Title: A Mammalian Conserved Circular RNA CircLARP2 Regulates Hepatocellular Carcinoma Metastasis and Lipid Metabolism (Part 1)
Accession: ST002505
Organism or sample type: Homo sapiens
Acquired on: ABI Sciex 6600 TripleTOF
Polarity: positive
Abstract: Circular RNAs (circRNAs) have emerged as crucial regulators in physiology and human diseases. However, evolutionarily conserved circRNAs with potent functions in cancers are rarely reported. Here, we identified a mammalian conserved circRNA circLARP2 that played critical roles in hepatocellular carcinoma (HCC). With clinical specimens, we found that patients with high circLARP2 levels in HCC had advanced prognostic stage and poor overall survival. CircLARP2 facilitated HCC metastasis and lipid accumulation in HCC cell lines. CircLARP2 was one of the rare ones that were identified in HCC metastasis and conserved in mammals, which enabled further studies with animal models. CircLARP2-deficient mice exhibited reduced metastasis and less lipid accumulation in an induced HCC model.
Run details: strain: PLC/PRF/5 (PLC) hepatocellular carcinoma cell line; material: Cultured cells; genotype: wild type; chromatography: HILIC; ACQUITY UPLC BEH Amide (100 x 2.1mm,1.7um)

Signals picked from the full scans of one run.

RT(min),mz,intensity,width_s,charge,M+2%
4.23,982.189,8.5e3,3,-,-
4.23,778.049,7.5e3,4,1,-
4.23,87.097,5.8e3,8,-,-
4.23,379.918,5.7e3,6,-,-
4.23,984.184,5.1e3,4,-,-
4.23,437.045,5.0e3,4,-,-
4.23,433.029,4.7e3,4,-,-
4.23,550.109,4.6e3,4,-,-
4.23,381.919,4.1e3,7,-,-
4.23,884.205,4.1e3,3,-,-
4.23,746.060,3.6e3,4,-,-
4.23,646.946,3.3e3,5,-,-
4.23,433.977,2.9e3,6,-,-
4.23,263.980,2.9e3,6,-,-
4.23,505.046,2.8e3,4,-,-
4.23,878.024,2.8e3,4,-,-
4.23,817.988,2.4e3,4,-,-
4.24,911.112,2.3e4,4,1,53
4.24,267.996,1.0e4,5,-,-
4.24,844.036,7.2e3,4,1,-
4.24,479.033,6.8e3,4,-,-
4.24,938.019,6.1e3,4,1,67
4.24,361.956,5.1e3,5,-,-
4.24,746.918,4.0e3,6,-,-
4.24,744.922,3.9e3,6,-,-
4.24,915.104,3.9e3,5,-,-
4.24,743.992,3.7e3,5,1,65
4.24,381.060,3.2e3,6,-,-
4.24,806.947,2.9e3,6,-,-
4.24,815.997,2.9e3,4,-,-
4.24,843.963,2.5e3,8,-,-
4.24,655.021,2.4e3,4,-,-
4.24,752.997,2.4e3,4,-,-
4.25,802.951,1.6e4,6,1,54
4.25,772.960,1.3e4,4,1,17
4.25,866.943,1.0e4,5,1,70
4.25,964.921,6.7e3,5,1,76
4.25,674.987,6.6e3,6,1,-
4.25,387.990,5.3e3,8,-,-
4.25,361.952,5.2e3,6,-,-
